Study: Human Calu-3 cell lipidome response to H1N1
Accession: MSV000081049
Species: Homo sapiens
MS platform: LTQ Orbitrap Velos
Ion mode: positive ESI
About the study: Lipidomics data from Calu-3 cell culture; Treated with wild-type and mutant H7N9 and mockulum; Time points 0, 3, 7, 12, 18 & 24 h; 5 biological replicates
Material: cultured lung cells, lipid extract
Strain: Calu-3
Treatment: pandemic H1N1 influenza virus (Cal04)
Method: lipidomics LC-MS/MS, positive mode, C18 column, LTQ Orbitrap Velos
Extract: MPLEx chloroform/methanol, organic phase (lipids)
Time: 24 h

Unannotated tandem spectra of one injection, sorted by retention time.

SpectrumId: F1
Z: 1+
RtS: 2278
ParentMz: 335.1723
peak_mz	INTENSITY
335.1729	999
295.1420	59
283.1422	64
281.1266	13
279.1109	130
277.1317	12
271.2022	68
269.1865	10
265.1317	14
243.1712	78
231.1710	8
223.0488	107
215.1401	26
213.1609	9
205.0386	12
197.1298	5
193.0386	10
159.0784	17

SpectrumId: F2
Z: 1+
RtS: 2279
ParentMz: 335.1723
peak_mz	INTENSITY
283.1342	45
281.1231	146
279.0777	999
277.2412	132
271.1867	397
243.1171	474
223.0305	299
215.0899	56
213.0821	57

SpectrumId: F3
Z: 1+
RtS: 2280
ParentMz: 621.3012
peak_mz	INTENSITY
621.3011	999
565.2389	48
509.1777	370
453.1167	165
433.1479	268
397.0541	23
377.0864	38
335.1726	130
321.0239	16
297.1206	19
295.1060	15
279.1105	198
271.2017	201
244.9937	25
243.1709	37
241.1909	20
223.0486	153
215.1398	113
213.1606	39
193.0385	32
159.0782	34
147.1148	36

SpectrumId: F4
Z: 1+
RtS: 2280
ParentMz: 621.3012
peak_mz	INTENSITY
565.2746	999
509.2093	360
433.1879	100
335.1722	182
279.1057	53
271.2188	138
241.1877	78

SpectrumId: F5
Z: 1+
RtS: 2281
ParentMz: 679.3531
peak_mz	INTENSITY
662.4671	467
661.5532	999
660.3252	225
622.3083	203
583.8485	60
560.3139	40
547.2408	54
512.2445	183
508.1561	68
497.9678	70
407.2720	67
372.2074	48
255.1357	63
247.0607	155
195.0698	59
183.9436	216

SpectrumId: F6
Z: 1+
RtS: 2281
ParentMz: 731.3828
peak_mz	INTENSITY
710.6097	68
643.2838	207
626.8873	51
613.0091	55
511.8586	50
454.7422	47
453.0861	81
353.6647	49
244.1308	42
236.0611	57
226.8980	45
225.2261	57
203.9769	43
184.0703	999
111.0901	250
111.0541	86

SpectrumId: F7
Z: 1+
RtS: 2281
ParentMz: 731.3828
peak_mz	INTENSITY
721.3593	999
713.6448	781
704.4084	305
702.2808	593
674.9404	866
669.5637	385
665.8215	150
643.5282	670
628.1224	353
608.6676	882
514.4293	487
505.4781	376
465.1311	244
444.9796	536
392.4399	253
353.6711	387
340.2322	259
332.1218	586
138.9781	308

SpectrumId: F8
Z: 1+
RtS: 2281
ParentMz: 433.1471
peak_mz	INTENSITY
433.1479	999
377.0863	267
321.0242	221
279.1105	55
244.9938	687
226.9836	35
223.0485	120
215.1398	70
189.1610	37
163.0132	63
161.1302	53
159.0782	34
151.0134	44
147.1147	505
98.9829	71
91.0531	42

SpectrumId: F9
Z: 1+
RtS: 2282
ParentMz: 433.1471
peak_mz	INTENSITY
377.0643	999
321.0723	448
279.0723	347
244.9766	137
223.0734	87
215.1180	108

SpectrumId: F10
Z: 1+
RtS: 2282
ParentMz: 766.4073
peak_mz	INTENSITY
184.0703	502
146.1154	561
128.1051	999

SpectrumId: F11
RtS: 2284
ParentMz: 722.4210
peak_mz	INTENSITY
621.2980	73
185.0745	57
184.0705	999
102.1264	744
102.0900	655
102.0648	56
101.1141	261
100.1108	800

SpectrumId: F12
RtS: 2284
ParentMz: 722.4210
peak_mz	INTENSITY
713.5559	999
706.3855	244
705.3915	439
696.1605	387
667.2704	241
627.4631	373
619.1636	449
609.1886	189
587.7729	129
582.5947	173
551.5160	384
550.4440	506
457.3431	238
454.0182	186
440.1502	165
435.0427	282
425.4291	439
381.2130	304
354.0436	308
298.1038	199
279.2549	264
263.9498	165
183.9703	493

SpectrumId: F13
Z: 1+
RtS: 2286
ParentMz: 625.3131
peak_mz	INTENSITY
625.3130	999
569.2520	12
437.1582	137
436.1554	190
435.1530	108
434.1499	31
381.0959	11
380.0938	22
379.0903	21
378.0906	8
324.0316	8
323.0291	11
298.1133	9
297.1094	10
296.1075	9
248.0007	11
246.9980	23
245.9972	9
244.9933	11
241.0482	9
190.1640	8
149.1216	11
148.1180	30
147.1145	26

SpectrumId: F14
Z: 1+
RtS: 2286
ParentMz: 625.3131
peak_mz	INTENSITY
597.4136	89
569.2925	999
568.3432	488
561.9448	51
522.9470	55
513.3592	128
512.3276	585
454.2656	43
437.3055	209
436.3024	266
435.2608	282
434.1199	102
419.2467	187
390.3142	62
380.2863	62
373.2145	84
355.2311	74
337.1975	52
305.1608	48
296.1270	61
290.2602	51
273.3167	96
249.1921	48
245.2110	116
244.0999	47
243.1251	52
201.2272	71
189.1486	41
145.9937	65
129.0051	49

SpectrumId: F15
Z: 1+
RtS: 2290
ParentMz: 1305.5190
peak_mz	INTENSITY
685.2210	999
684.2249	267
683.2209	159
669.1898	48

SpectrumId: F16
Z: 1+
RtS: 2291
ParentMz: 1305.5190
peak_mz	INTENSITY
685.2532	999
684.2904	277
683.3243	180

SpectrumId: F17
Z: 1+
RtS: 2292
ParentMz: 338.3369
peak_mz	INTENSITY
338.3376	213
321.3738	999
303.2892	933
282.1989	165
254.1561	49
212.1587	42
210.0865	176
209.2002	129
170.0348	73

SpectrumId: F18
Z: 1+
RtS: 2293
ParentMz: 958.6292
peak_mz	INTENSITY
921.3562	303
916.1381	279
900.4067	375
836.7870	50
793.6963	76
677.4754	171
673.2116	93
621.5042	999
509.3489	262
476.6910	101
462.3671	73
345.0940	252
325.8605	121
324.9098	121

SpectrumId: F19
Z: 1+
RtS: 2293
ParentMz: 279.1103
peak_mz	INTENSITY
261.2020	133
242.9737	43
225.0741	58
223.0890	999
215.1918	176
205.1401	174
197.1754	106
193.1314	59
187.1889	57

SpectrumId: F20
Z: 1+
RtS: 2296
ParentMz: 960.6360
peak_mz	INTENSITY
944.7926	324
943.8207	727
943.0293	332
942.4099	402
917.1426	273
906.1753	172
903.1656	154
865.5005	302
858.4572	407
852.8434	74
836.3103	168
817.4917	228
803.3998	116
771.7427	97
744.5369	259
706.6414	74
705.2085	147
693.0381	254
660.1131	134
656.4583	117
647.9067	125
624.0021	94
623.3921	847
622.4193	999
607.7944	94
568.4819	79
509.1590	180
476.7311	79
461.2074	251
413.2639	112
374.1534	172
360.9946	75
323.8112	165
310.9456	92
252.8122	175
210.8852	187

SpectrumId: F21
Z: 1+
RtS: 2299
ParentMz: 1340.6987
peak_mz	INTENSITY
1326.7312	145
1322.9205	108
1316.2427	98
1302.5798	57
1280.9897	66
1257.5109	150
1226.6788	53
1153.9904	178
1135.0798	41
1092.4592	84
1084.1394	47
1037.0194	69
1027.5596	126
1004.7291	50
920.7686	67
911.2953	43
867.3075	76
866.6317	78
817.3217	50
721.1672	101
720.4055	851
719.3267	999
718.3999	60
684.0047	90
659.3338	61

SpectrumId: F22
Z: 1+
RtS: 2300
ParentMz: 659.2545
peak_mz	INTENSITY
651.2156	407
642.6543	381
641.5787	522
632.3992	125
613.5171	156
610.1295	95
603.1872	416
599.5839	206
585.7643	89
583.4218	94
553.5428	101
538.5245	111
521.2971	92
519.5389	96
512.5510	168
470.4285	160
467.3527	135
460.2427	165
459.4082	230
405.3607	96
385.3091	114
377.4474	126
375.3596	225
341.3049	173
335.2336	147
323.2046	87
321.2771	999
309.2031	141
303.3451	309
265.2466	306
263.0612	94
259.3166	113
247.7338	257
237.2924	150
184.0170	98
161.1803	99

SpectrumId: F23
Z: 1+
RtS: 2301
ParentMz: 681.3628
peak_mz	INTENSITY
664.4168	96
663.3601	101
622.3846	184
621.3425	999
583.5670	54
519.3345	52
496.4668	69
313.0038	43

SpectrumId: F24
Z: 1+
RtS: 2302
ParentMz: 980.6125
peak_mz	INTENSITY
969.6543	234
963.5928	694
962.4700	931
957.9995	432
951.6232	227
935.8595	262
928.6875	175
918.5167	315
896.5593	282
895.6323	534
893.6194	455
882.6165	246
872.1140	248
856.7794	466
798.4126	377
796.3749	404
767.5298	288
728.3497	165
726.5004	154
721.6000	282
704.0435	218
681.3705	262
671.2708	282
670.2048	354
652.2789	256
643.9675	485
643.2850	999
637.4807	179
635.3544	189
626.8464	187
547.7253	141
360.1458	308
359.2486	159
355.0905	151
353.1600	197
325.1378	187

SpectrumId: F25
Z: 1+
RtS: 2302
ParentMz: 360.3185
peak_mz	INTENSITY
343.0732	45
331.0786	102
305.0151	999
229.0067	71
223.0516	65
210.9836	76
165.0087	53
147.1114	81

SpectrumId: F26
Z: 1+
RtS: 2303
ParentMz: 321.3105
peak_mz	INTENSITY
321.3104	999
303.3004	248
247.2386	21
241.0589	49
233.2232	19
227.0437	19
223.0484	122
219.2077	18
191.1768	28
177.1610	27
175.0128	56
163.1458	60
159.0780	22
153.1254	18
151.1459	33
149.1303	112
147.0186	68
141.0679	27
139.1098	29
137.1306	60
135.1149	141
125.1307	48
125.0945	37
123.1152	137
121.0995	112
117.0084	26
113.0947	18
111.1153	171
111.0790	82
109.0998	221
107.0842	43
99.0792	21
97.0999	288
97.0636	50
95.0843	260
93.0686	33

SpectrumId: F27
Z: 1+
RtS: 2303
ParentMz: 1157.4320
peak_mz	INTENSITY
1101.3689	238
685.2206	999
684.2244	169
683.2187	75
481.0711	69

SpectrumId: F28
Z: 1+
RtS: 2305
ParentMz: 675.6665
peak_mz	INTENSITY
621.3000	84
569.8856	75
543.9199	66
449.9838	56
449.9507	58
369.8849	68
338.3372	143
207.7701	69
185.0755	114
184.0706	999
181.8316	60
157.0287	70
141.0134	69
97.9659	61

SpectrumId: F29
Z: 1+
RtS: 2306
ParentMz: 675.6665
peak_mz	INTENSITY
661.3229	625
658.4865	560
620.3403	512
619.3492	999
618.4779	594
616.6382	737
590.0825	550
589.3190	284
528.2160	306
518.3082	700
509.2073	592
388.2370	223
225.1937	186
150.9232	282

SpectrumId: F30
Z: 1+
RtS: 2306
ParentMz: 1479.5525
peak_mz	INTENSITY
1466.6244	853
1461.0526	942
1458.3945	173
1445.6770	811
1442.9294	232
1438.5306	575
1421.6641	426
1393.1698	696
1391.6699	374
1337.1838	147
1305.7860	999
1304.3176	277
1300.3407	549
1268.6754	154
1245.3737	350
1240.2577	284
1215.7534	402
1207.4249	354
1175.3514	315
1159.4006	323
1144.0269	147
1142.4996	351
1120.5984	167
1094.6602	674
1045.4099	159
1019.5825	164
921.1324	148
916.8317	164
872.5426	839
830.0713	192
804.8108	675
598.5106	254
479.7402	228
450.0953	271
437.9008	382
394.4438	146

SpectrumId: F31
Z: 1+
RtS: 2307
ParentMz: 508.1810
peak_mz	INTENSITY
490.3558	131
459.1903	999
453.1125	521
279.1100	43
237.0831	293
223.0124	88

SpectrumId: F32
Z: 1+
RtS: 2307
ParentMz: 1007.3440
peak_mz	INTENSITY
895.2211	999
643.0955	44
497.0843	108
479.0738	945
463.0432	82
315.0524	51

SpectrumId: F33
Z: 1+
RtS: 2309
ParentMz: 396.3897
peak_mz	INTENSITY
241.0588	346
223.0484	999
205.0376	40
175.0128	59
159.0780	130
147.0186	54
143.0836	43
141.0678	41

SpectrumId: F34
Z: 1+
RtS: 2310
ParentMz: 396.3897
peak_mz	INTENSITY
378.7376	72
369.0012	82
357.8337	47
352.0422	43
321.3432	55
317.1432	77
295.3445	45
241.0839	145
239.0713	57
223.0273	999

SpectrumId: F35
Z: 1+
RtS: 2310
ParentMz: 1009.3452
peak_mz	INTENSITY
897.2194	999
896.2220	67
499.0824	85
481.0720	812
480.0771	107
479.0735	100
465.0409	63
317.0507	45

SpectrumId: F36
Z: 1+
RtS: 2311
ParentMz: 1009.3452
peak_mz	INTENSITY
953.3169	999
952.3553	209
897.2694	193
896.4696	56

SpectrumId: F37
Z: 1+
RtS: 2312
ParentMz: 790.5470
peak_mz	INTENSITY
788.5439	103
772.4572	274
762.6550	106
756.5634	73
747.4996	272
734.4229	324
731.5089	273
730.0173	96
692.7206	47
676.7970	48
667.4657	116
663.4692	94
662.4911	45
650.4175	108
649.5123	103
644.2766	83
643.3088	123
632.4557	75
628.3575	70
622.3661	123
605.6801	999
604.1624	74
591.5026	244
572.3700	431
513.1664	70
487.0851	46
479.2870	111
478.4074	70
468.1182	50
462.1319	45
432.3864	41
416.2288	51
370.1296	76
354.4059	93
299.3721	52
184.0795	46

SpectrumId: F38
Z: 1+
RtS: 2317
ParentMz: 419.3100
peak_mz	INTENSITY
293.1190	350
289.1081	41
275.0801	999
261.1599	41
127.0764	651
85.0863	124

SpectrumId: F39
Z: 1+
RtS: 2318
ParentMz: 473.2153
peak_mz	INTENSITY
473.2139	999
417.2153	188
417.1527	686
387.1470	31
361.1816	156
361.0917	178
273.2485	29
272.2462	45
271.2411	37
228.9990	80
210.9891	35
165.0288	134
147.1138	47
147.0186	156
117.0084	120

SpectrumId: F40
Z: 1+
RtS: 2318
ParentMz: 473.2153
peak_mz	INTENSITY
455.4520	84
417.1663	999
361.1115	62
271.1560	67
